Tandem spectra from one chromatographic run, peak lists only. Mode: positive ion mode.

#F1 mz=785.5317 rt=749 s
184.073; 69 | 185.076; 8 | 195.002; 62 | 591.536; 13 | 592.535; 12 | 617.551; 16 | 782.564; 40 | 783.526; 10 | 783.577; 16 | 785.529; 100

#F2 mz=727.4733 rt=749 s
81.031; 4 | 87.044; 10 | 184.073; 36 | 551.516; 4 | 685.432; 4 | 704.472; 5 | 704.967; 12 | 724.992; 20 | 725.501; 19 | 727.474; 100

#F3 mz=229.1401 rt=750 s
128.984; 8 | 130.082; 7 | 145.952; 13 | 163.963; 18 | 181.977; 7 | 189.111; 8 | 193.160; 10 | 202.896; 6 | 211.109; 8 | 229.139; 100

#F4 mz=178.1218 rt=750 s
119.048; 13 | 120.050; 11 | 135.924; 8 | 137.921; 26 | 139.116; 10 | 153.937; 19 | 154.942; 15 | 178.125; 100

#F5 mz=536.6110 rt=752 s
190.913; 4 | 232.107; 2 | 281.290; 3 | 282.280; 20 | 283.277; 5 | 299.243; 2 | 299.304; 7 | 495.299; 3 | 534.566; 3 | 536.611; 100

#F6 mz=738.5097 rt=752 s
280.259; 8 | 311.262; 19 | 563.503; 68 | 564.505; 25 | 565.511; 8 | 597.487; 100 | 598.491; 40 | 735.458; 9 | 735.558; 6 | 738.506; 82

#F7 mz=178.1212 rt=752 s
119.051; 5 | 120.052; 5 | 137.084; 6 | 137.108; 4 | 147.068; 4 | 149.073; 5 | 155.927; 12 | 160.092; 7 | 173.944; 4 | 178.123; 100

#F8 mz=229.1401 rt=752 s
92.946; 10 | 118.978; 10 | 119.975; 16 | 149.030; 10 | 177.954; 11 | 184.895; 10 | 207.098; 9 | 212.127; 10 | 212.823; 16 | 229.142; 100

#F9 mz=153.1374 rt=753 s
83.059; 2 | 96.080; 5 | 110.078; 5 | 111.927; 4 | 149.889; 5 | 153.138; 100

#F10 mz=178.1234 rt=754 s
137.915; 8 | 153.937; 8 | 154.933; 6 | 155.936; 15 | 178.121; 100

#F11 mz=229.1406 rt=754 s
145.955; 15 | 148.079; 9 | 153.961; 11 | 163.965; 9 | 165.961; 7 | 182.884; 8 | 184.888; 7 | 211.176; 11 | 221.113; 11 | 229.138; 100

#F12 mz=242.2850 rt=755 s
85.099; 10 | 115.938; 7 | 133.976; 9 | 155.106; 9 | 173.083; 6 | 173.125; 11 | 178.962; 4 | 199.110; 13 | 202.046; 9 | 242.283; 100

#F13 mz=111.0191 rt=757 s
79.997; 15 | 88.002; 100 | 89.001; 14 | 97.008; 87 | 98.003; 28 | 100.014; 13 | 101.008; 15 | 106.015; 31 | 109.018; 50

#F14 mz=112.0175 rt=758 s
78.997; 25 | 88.003; 90 | 89.004; 19 | 97.008; 100 | 98.006; 70 | 98.996; 15 | 100.011; 28 | 106.013; 36 | 107.009; 27 | 109.016; 15

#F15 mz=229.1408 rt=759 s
107.044; 6 | 119.973; 5 | 127.995; 7 | 145.955; 13 | 148.084; 15 | 163.973; 8 | 184.891; 7 | 187.013; 6 | 189.113; 8 | 229.141; 100

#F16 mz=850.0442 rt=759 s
184.073; 100 | 299.060; 7 | 339.934; 7 | 371.093; 10 | 675.984; 15 | 808.001; 90 | 808.996; 12 | 846.718; 7 | 847.612; 12 | 850.036; 42

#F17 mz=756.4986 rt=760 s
87.044; 6 | 124.998; 10 | 184.074; 97 | 185.074; 7 | 195.003; 24 | 563.498; 6 | 733.999; 7 | 754.018; 22 | 754.534; 21 | 756.495; 100

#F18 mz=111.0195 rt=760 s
78.997; 10 | 83.996; 7 | 88.003; 48 | 88.122; 13 | 97.009; 100 | 98.009; 10 | 100.013; 20 | 102.997; 8 | 106.013; 17 | 109.019; 38

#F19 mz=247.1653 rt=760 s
100.038; 5 | 115.963; 5 | 116.947; 5 | 124.086; 100 | 184.886; 6 | 188.113; 5 | 188.989; 6 | 200.110; 6 | 222.868; 5 | 247.168; 59

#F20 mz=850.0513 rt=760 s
124.998; 8 | 184.072; 39 | 305.980; 8 | 391.953; 6 | 543.948; 13 | 655.988; 9 | 675.989; 17 | 793.496; 10 | 807.996; 100 | 808.994; 15

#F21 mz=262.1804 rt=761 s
123.062; 7 | 162.064; 6 | 189.085; 6 | 206.116; 9 | 217.164; 10 | 222.840; 8 | 237.892; 6 | 245.138; 11 | 256.884; 7 | 262.177; 100

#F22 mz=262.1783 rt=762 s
80.949; 13 | 116.966; 12 | 124.081; 18 | 138.100; 17 | 143.959; 13 | 217.888; 10 | 233.896; 19 | 239.872; 13 | 243.884; 12 | 262.176; 100

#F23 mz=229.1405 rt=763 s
108.067; 6 | 119.974; 11 | 145.956; 9 | 165.962; 5 | 167.103; 8 | 184.886; 10 | 186.216; 8 | 186.984; 7 | 189.112; 7 | 229.141; 100

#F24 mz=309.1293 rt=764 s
80.946; 10 | 95.081; 15 | 132.989; 14 | 164.074; 14 | 176.113; 15 | 188.067; 14 | 275.163; 17 | 304.211; 12 | 307.273; 11 | 309.130; 100

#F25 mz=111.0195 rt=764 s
78.997; 24 | 79.998; 13 | 88.005; 100 | 89.000; 17 | 97.009; 92 | 98.005; 15 | 100.012; 37 | 101.009; 15 | 106.013; 37 | 109.018; 41

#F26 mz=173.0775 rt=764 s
85.020; 6 | 87.044; 5 | 130.062; 12 | 133.930; 9 | 149.938; 4 | 151.026; 5 | 156.051; 4 | 169.950; 4 | 173.078; 100

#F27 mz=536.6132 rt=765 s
281.294; 12 | 282.278; 49 | 283.282; 6 | 284.295; 3 | 299.304; 17 | 310.309; 3 | 310.844; 3 | 517.318; 3 | 534.271; 4 | 536.612; 100

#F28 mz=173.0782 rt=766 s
87.048; 12 | 113.096; 10 | 133.927; 14 | 149.068; 8 | 156.098; 5 | 166.953; 6 | 173.078; 100

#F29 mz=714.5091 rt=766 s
184.072; 26 | 237.137; 9 | 306.279; 9 | 311.270; 10 | 573.433; 10 | 573.481; 100 | 574.492; 40 | 711.604; 12 | 712.492; 12 | 714.501; 58

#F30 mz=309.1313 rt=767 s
82.945; 10 | 172.970; 12 | 184.886; 10 | 191.135; 16 | 212.816; 14 | 237.110; 9 | 242.848; 12 | 242.901; 9 | 278.150; 9 | 309.131; 100

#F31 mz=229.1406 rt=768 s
82.941; 7 | 119.977; 7 | 128.023; 9 | 145.950; 6 | 148.085; 8 | 159.975; 5 | 163.964; 13 | 164.965; 5 | 182.958; 8 | 229.139; 100

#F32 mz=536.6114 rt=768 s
101.066; 4 | 281.295; 6 | 282.277; 32 | 283.284; 4 | 284.290; 4 | 284.327; 4 | 299.304; 4 | 366.772; 4 | 477.290; 4 | 536.616; 100

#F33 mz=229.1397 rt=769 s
145.953; 8 | 169.985; 5 | 170.158; 6 | 174.112; 9 | 181.972; 5 | 186.981; 5 | 189.109; 5 | 206.148; 6 | 211.118; 8 | 229.141; 100

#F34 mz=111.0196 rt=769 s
78.996; 20 | 83.996; 18 | 88.004; 96 | 97.009; 100 | 98.006; 24 | 100.011; 38 | 100.946; 19 | 106.013; 29 | 107.013; 22 | 109.015; 28

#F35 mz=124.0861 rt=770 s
123.052; 1 | 123.091; 14 | 123.964; 2 | 124.038; 13 | 124.086; 100

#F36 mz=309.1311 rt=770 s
80.947; 31 | 90.977; 11 | 139.032; 12 | 140.900; 12 | 229.107; 11 | 242.830; 9 | 267.169; 9 | 291.268; 10 | 293.678; 12 | 309.130; 100

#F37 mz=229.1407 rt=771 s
80.948; 4 | 81.072; 6 | 90.971; 7 | 119.974; 6 | 145.957; 20 | 163.964; 8 | 181.977; 6 | 186.977; 5 | 188.144; 5 | 229.142; 100

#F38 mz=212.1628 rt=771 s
84.079; 11 | 130.082; 58 | 137.074; 9 | 167.075; 7 | 170.195; 36 | 171.194; 20 | 174.115; 9 | 179.103; 8 | 183.096; 18 | 212.163; 100

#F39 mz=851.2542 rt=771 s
223.060; 37 | 285.013; 35 | 299.060; 59 | 355.070; 84 | 356.068; 39 | 359.027; 33 | 371.100; 100 | 445.122; 35 | 808.005; 37 | 851.253; 30

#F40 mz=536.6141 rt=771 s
101.068; 2 | 102.072; 2 | 163.053; 2 | 281.303; 3 | 282.278; 21 | 283.284; 3 | 300.308; 3 | 374.108; 2 | 533.368; 3 | 536.615; 100

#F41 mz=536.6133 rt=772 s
101.071; 3 | 201.973; 2 | 282.279; 13 | 283.281; 3 | 284.295; 5 | 284.330; 5 | 318.792; 3 | 416.260; 2 | 534.284; 3 | 536.613; 100

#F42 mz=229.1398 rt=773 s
119.973; 4 | 151.108; 4 | 157.123; 4 | 163.963; 11 | 184.889; 11 | 184.976; 6 | 186.981; 9 | 189.117; 7 | 211.125; 8 | 229.140; 100

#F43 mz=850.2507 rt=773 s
223.064; 27 | 299.063; 30 | 355.071; 100 | 356.070; 27 | 371.101; 80 | 372.099; 21 | 429.087; 27 | 445.117; 36 | 808.001; 36 | 850.251; 29

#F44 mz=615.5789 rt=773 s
81.068; 4 | 176.121; 4 | 201.126; 4 | 343.775; 4 | 424.692; 4 | 572.110; 3 | 574.303; 3 | 611.613; 4 | 613.304; 4 | 615.580; 100

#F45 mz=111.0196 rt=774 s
78.997; 10 | 83.996; 9 | 88.002; 38 | 97.008; 100 | 106.014; 7 | 109.019; 34

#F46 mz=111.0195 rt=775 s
78.998; 32 | 79.994; 14 | 88.004; 100 | 89.001; 14 | 93.043; 16 | 97.009; 100 | 98.998; 15 | 100.016; 15 | 106.015; 59

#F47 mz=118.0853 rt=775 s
75.050; 4 | 76.935; 11 | 93.960; 7 | 118.084; 100

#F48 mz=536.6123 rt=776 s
89.057; 2 | 141.091; 2 | 270.318; 5 | 282.278; 10 | 284.334; 7 | 372.097; 3 | 454.148; 2 | 530.247; 3 | 533.450; 3 | 536.612; 100

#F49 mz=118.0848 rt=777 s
100.072; 8 | 118.085; 100

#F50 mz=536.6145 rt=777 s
95.086; 3 | 121.081; 2 | 211.131; 2 | 217.262; 3 | 237.116; 2 | 282.276; 6 | 283.286; 3 | 299.306; 2 | 534.503; 2 | 536.613; 100

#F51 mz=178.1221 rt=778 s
91.051; 6 | 117.045; 4 | 119.049; 12 | 120.055; 4 | 121.084; 6 | 135.929; 10 | 136.098; 6 | 144.081; 4 | 174.056; 4 | 178.123; 100

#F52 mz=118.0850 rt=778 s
76.934; 6 | 94.943; 12 | 118.085; 100

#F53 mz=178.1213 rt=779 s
119.047; 21 | 120.955; 4 | 135.923; 4 | 155.919; 6 | 159.941; 6 | 159.968; 3 | 160.970; 2 | 178.123; 100

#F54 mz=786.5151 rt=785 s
164.005; 16 | 184.073; 47 | 195.003; 54 | 623.505; 12 | 645.486; 34 | 646.492; 18 | 782.563; 14 | 783.186; 16 | 784.188; 14 | 786.509; 100

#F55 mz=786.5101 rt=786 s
120.964; 14 | 164.007; 15 | 184.072; 47 | 195.002; 60 | 623.503; 12 | 645.485; 24 | 646.498; 13 | 743.462; 13 | 783.186; 12 | 786.509; 100

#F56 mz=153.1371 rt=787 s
111.094; 7 | 124.089; 8 | 136.111; 5 | 153.141; 100

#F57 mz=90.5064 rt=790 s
78.999; 22 | 88.004; 100 | 89.002; 35

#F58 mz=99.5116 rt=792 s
78.997; 26 | 88.004; 92 | 89.005; 18 | 97.010; 100 | 98.004; 41

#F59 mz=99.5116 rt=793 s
74.940; 8 | 79.000; 26 | 88.004; 47 | 88.964; 13 | 89.001; 9 | 89.997; 6 | 92.946; 6 | 97.009; 100 | 97.997; 18 | 98.011; 11

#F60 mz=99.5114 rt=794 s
78.998; 17 | 83.995; 4 | 84.991; 8 | 88.004; 85 | 89.002; 24 | 91.005; 4 | 93.002; 6 | 96.988; 5 | 97.008; 100 | 98.006; 21

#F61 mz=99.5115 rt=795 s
74.936; 7 | 78.997; 12 | 79.996; 6 | 83.995; 6 | 87.006; 5 | 88.003; 70 | 97.009; 100 | 98.006; 25

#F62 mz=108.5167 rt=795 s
86.005; 8 | 88.005; 10 | 95.012; 7 | 97.011; 9 | 97.947; 11 | 98.013; 100 | 98.126; 5 | 98.951; 7 | 106.012; 9

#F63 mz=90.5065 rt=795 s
78.998; 18 | 83.996; 5 | 87.003; 5 | 88.004; 100 | 89.001; 17

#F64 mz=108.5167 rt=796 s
84.001; 4 | 87.009; 10 | 88.004; 6 | 89.003; 8 | 95.031; 5 | 98.013; 100

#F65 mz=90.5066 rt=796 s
78.998; 21 | 83.994; 5 | 87.004; 5 | 88.004; 100 | 89.001; 11

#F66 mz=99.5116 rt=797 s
78.998; 13 | 83.996; 4 | 88.003; 66 | 89.001; 14 | 97.009; 100 | 98.006; 21

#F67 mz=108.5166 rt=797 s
79.939; 6 | 80.940; 9 | 85.007; 8 | 87.005; 10 | 89.011; 10 | 96.008; 11 | 97.014; 8 | 98.013; 100 | 105.024; 9 | 106.017; 10

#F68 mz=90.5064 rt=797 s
78.999; 23 | 87.004; 13 | 88.004; 100 | 89.001; 8

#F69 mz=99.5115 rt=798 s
78.999; 16 | 83.997; 7 | 87.004; 10 | 88.004; 75 | 89.001; 22 | 92.947; 5 | 93.001; 6 | 96.007; 5 | 97.009; 100 | 98.006; 17

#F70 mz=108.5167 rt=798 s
77.996; 12 | 80.007; 21 | 85.007; 16 | 86.005; 30 | 87.003; 23 | 88.006; 42 | 91.962; 10 | 96.010; 40 | 98.013; 100 | 104.998; 12

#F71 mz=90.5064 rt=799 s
77.998; 4 | 78.999; 22 | 79.997; 5 | 83.996; 5 | 87.003; 53 | 88.004; 100 | 89.002; 11

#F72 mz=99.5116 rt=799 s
78.999; 19 | 79.997; 10 | 87.003; 42 | 88.004; 60 | 89.002; 17 | 96.008; 18 | 97.009; 100 | 98.005; 23

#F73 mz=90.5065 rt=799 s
77.998; 14 | 78.999; 25 | 79.016; 10 | 83.995; 5 | 87.004; 95 | 88.004; 100 | 89.002; 9

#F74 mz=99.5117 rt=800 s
77.998; 7 | 78.999; 10 | 87.004; 26 | 88.004; 70 | 89.002; 13 | 96.008; 18 | 97.009; 100 | 98.007; 16

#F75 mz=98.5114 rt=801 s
77.996; 9 | 78.999; 7 | 86.007; 11 | 87.004; 100 | 88.004; 53 | 89.000; 11 | 96.009; 36 | 97.010; 67

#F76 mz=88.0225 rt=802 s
74.940; 9 | 77.998; 27 | 82.993; 6 | 85.008; 10 | 86.007; 100

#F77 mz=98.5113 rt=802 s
74.937; 6 | 77.997; 29 | 79.001; 6 | 81.999; 6 | 82.995; 5 | 87.003; 100 | 87.046; 5 | 88.004; 45 | 96.008; 63 | 97.009; 65

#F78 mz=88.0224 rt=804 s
74.936; 14 | 74.947; 11 | 77.001; 14 | 82.072; 7 | 86.005; 100

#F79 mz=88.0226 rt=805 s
77.001; 43 | 77.999; 53 | 82.998; 28 | 86.006; 100

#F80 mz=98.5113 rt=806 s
77.995; 5 | 82.995; 4 | 87.004; 100 | 88.003; 11 | 88.022; 4 | 95.010; 6 | 96.009; 48 | 97.009; 23

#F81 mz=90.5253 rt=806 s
77.998; 17 | 78.999; 5 | 79.018; 9 | 87.004; 100 | 88.003; 26 | 88.023; 12

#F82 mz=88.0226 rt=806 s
77.997; 58 | 86.007; 100

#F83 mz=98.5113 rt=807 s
77.998; 12 | 87.003; 100 | 88.005; 7 | 90.946; 5 | 96.009; 45 | 97.009; 19

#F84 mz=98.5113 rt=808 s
77.998; 9 | 86.008; 4 | 87.003; 100 | 88.003; 8 | 96.008; 54 | 97.009; 16

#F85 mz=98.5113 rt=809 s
77.999; 13 | 78.999; 5 | 86.004; 6 | 87.003; 100 | 88.003; 6 | 90.949; 5 | 96.009; 50 | 97.009; 10

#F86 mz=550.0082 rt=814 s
115.961; 21 | 133.969; 12 | 525.987; 4 | 526.991; 100 | 527.491; 18 | 527.997; 9 | 528.994; 5 | 538.503; 9

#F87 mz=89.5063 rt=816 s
77.998; 17 | 86.006; 6 | 87.003; 100

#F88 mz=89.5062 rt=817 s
77.998; 16 | 87.003; 100

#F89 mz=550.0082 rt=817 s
115.959; 22 | 133.971; 8 | 525.992; 8 | 526.992; 100 | 527.491; 32 | 527.993; 10 | 538.500; 12

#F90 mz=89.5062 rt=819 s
77.998; 16 | 86.006; 6 | 87.003; 100

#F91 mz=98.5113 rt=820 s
77.998; 18 | 82.996; 5 | 86.006; 6 | 87.004; 100 | 96.008; 59 | 97.008; 9

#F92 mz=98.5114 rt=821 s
77.997; 16 | 86.006; 6 | 87.003; 100 | 96.009; 56 | 97.009; 8

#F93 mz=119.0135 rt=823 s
82.028; 25 | 96.011; 64 | 97.016; 39 | 107.019; 36 | 108.011; 42 | 113.964; 48 | 114.948; 23 | 114.964; 21 | 116.024; 28 | 119.010; 100

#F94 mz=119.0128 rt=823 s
85.942; 18 | 89.962; 16 | 90.906; 9 | 94.014; 11 | 100.078; 10 | 108.014; 100 | 109.012; 13 | 113.958; 24 | 117.016; 10 | 119.014; 31

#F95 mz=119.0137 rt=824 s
76.933; 31 | 84.091; 17 | 90.902; 16 | 94.942; 17 | 97.018; 21 | 108.015; 100 | 108.965; 19 | 113.965; 44 | 116.996; 20 | 119.011; 29

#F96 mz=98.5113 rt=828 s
77.998; 15 | 86.006; 5 | 87.004; 100 | 96.008; 60

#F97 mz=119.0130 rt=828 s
76.932; 20 | 93.001; 14 | 93.044; 15 | 96.004; 17 | 104.936; 16 | 105.995; 12 | 108.016; 100 | 116.007; 12 | 117.006; 17 | 119.013; 57

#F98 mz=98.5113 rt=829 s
77.998; 19 | 86.006; 8 | 87.004; 100 | 96.008; 42

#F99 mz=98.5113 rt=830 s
77.998; 24 | 87.003; 100 | 88.004; 6 | 96.009; 62

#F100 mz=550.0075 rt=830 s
115.958; 23 | 133.969; 12 | 525.992; 6 | 526.991; 100 | 527.493; 25 | 527.995; 5 | 538.497; 10

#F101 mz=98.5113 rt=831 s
77.998; 26 | 86.006; 7 | 87.004; 100 | 96.008; 64

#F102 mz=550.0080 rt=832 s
115.959; 29 | 133.968; 10 | 247.930; 6 | 526.992; 100 | 527.494; 28 | 527.995; 6 | 538.503; 6

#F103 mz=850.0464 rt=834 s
177.990; 4 | 563.966; 9 | 675.979; 10 | 676.977; 4 | 807.998; 100 | 809.002; 26 | 850.046; 29

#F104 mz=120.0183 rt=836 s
87.006; 17 | 88.024; 13 | 96.005; 23 | 99.006; 12 | 105.013; 11 | 108.016; 100 | 109.014; 15 | 111.967; 40 | 113.962; 20 | 117.013; 24

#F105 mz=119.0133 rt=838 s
79.016; 18 | 96.012; 40 | 107.016; 14 | 107.933; 19 | 108.015; 100 | 108.960; 34 | 113.963; 91 | 116.011; 20 | 116.969; 16 | 119.015; 17

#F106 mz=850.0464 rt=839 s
245.939; 18 | 319.929; 8 | 451.943; 5 | 563.968; 5 | 655.971; 7 | 675.981; 17 | 771.625; 5 | 808.002; 100 | 809.005; 18 | 850.049; 47

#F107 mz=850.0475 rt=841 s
246.924; 4 | 583.978; 5 | 655.972; 6 | 675.977; 4 | 693.988; 5 | 807.998; 100 | 809.005; 21 | 850.049; 37

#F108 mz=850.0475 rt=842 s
675.988; 12 | 807.925; 5 | 807.999; 100 | 809.010; 15 | 850.044; 44

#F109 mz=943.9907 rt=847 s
333.928; 9 | 473.962; 13 | 546.826; 8 | 630.023; 10 | 653.859; 15 | 736.417; 9 | 746.577; 8 | 898.678; 9 | 922.990; 11 | 943.990; 100

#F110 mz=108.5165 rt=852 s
76.999; 8 | 77.999; 19 | 81.067; 10 | 86.006; 31 | 87.004; 100 | 95.011; 18 | 95.994; 10 | 98.011; 6 | 99.946; 12 | 104.036; 9

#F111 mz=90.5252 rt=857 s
77.998; 13 | 79.016; 9 | 87.003; 100 | 88.021; 15

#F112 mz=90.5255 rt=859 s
77.999; 26 | 82.996; 14 | 87.004; 100 | 88.004; 5 | 88.022; 18 | 89.002; 13

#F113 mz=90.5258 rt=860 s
77.997; 12 | 79.019; 13 | 82.995; 7 | 87.004; 100 | 88.003; 14 | 88.020; 16

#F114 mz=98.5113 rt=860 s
75.107; 8 | 78.000; 45 | 86.006; 14 | 86.958; 7 | 87.003; 79 | 90.947; 7 | 96.009; 100

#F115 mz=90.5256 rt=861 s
77.999; 44 | 87.004; 100 | 88.003; 35 | 88.021; 31

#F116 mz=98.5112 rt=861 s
77.998; 6 | 82.995; 4 | 87.004; 100 | 90.948; 10 | 91.943; 6 | 95.029; 6 | 96.008; 43 | 97.011; 5

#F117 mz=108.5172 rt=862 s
86.005; 35 | 87.003; 100 | 96.010; 50

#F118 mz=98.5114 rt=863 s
78.000; 16 | 87.004; 100 | 96.008; 37 | 97.003; 17

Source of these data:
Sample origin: Mus musculus
Mass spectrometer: maXis
Dataset: CalTech murine model autism study
